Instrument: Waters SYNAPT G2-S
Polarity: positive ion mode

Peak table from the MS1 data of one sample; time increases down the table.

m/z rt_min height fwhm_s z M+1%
526.313 15.68 1.1e4 21 - -
459.178 15.68 7.6e3 21 - -
441.296 15.68 6.6e3 33 - -
840.508 15.68 4.5e3 21 - -
462.266 15.82 4.6e3 50 - -
814.536 15.88 1.0e4 29 - -
827.534 15.88 6.5e3 16 - -
814.474 15.97 1.5e4 17 - -
814.340 15.97 1.5e4 14 - -
814.404 15.97 1.3e4 17 - -
763.632 15.97 9.6e3 14 - -
763.503 15.97 7.8e3 14 - -
814.603 15.97 7.5e3 17 - -
827.057 15.97 7.4e3 17 - -
826.979 15.97 7.0e3 17 - -
827.097 15.97 6.9e3 17 - -
791.859 15.97 6.0e3 26 - -
848.437 15.97 5.3e3 14 - -
792.005 15.97 4.2e3 17 - -
826.562 15.97 4.1e3 24 - -
846.685 15.97 3.5e3 17 - -
811.532 15.97 3.3e3 42 - -
818.138 15.97 3.2e3 17 - -
833.878 15.97 3.2e3 17 - -
113.964 16.03 3.0e4 17 - -
141.959 16.03 7.0e3 26 - -
122.964 16.03 3.3e3 24 - -
655.253 16.03 2.9e3 29 - -
246.862 16.11 4.3e4 17 - -
230.890 16.11 1.0e4 20 - -
318.791 16.11 8.7e3 13 - -
218.867 16.11 7.0e3 17 - -
202.872 16.11 6.1e3 13 - -
244.867 16.11 5.3e3 13 - -
172.862 16.11 4.3e3 17 - -
191.940 16.11 4.1e3 25 - -
258.886 16.17 4.0e3 28 - -
217.860 16.17 3.8e3 24 - -
295.837 16.25 2.5e3 36 - -
190.933 16.36 5.2e3 32 - -
280.096 16.36 2.3e3 51 - -
195.912 16.36 2.0e3 28 - -
307.861 16.83 3.3e3 76 - -
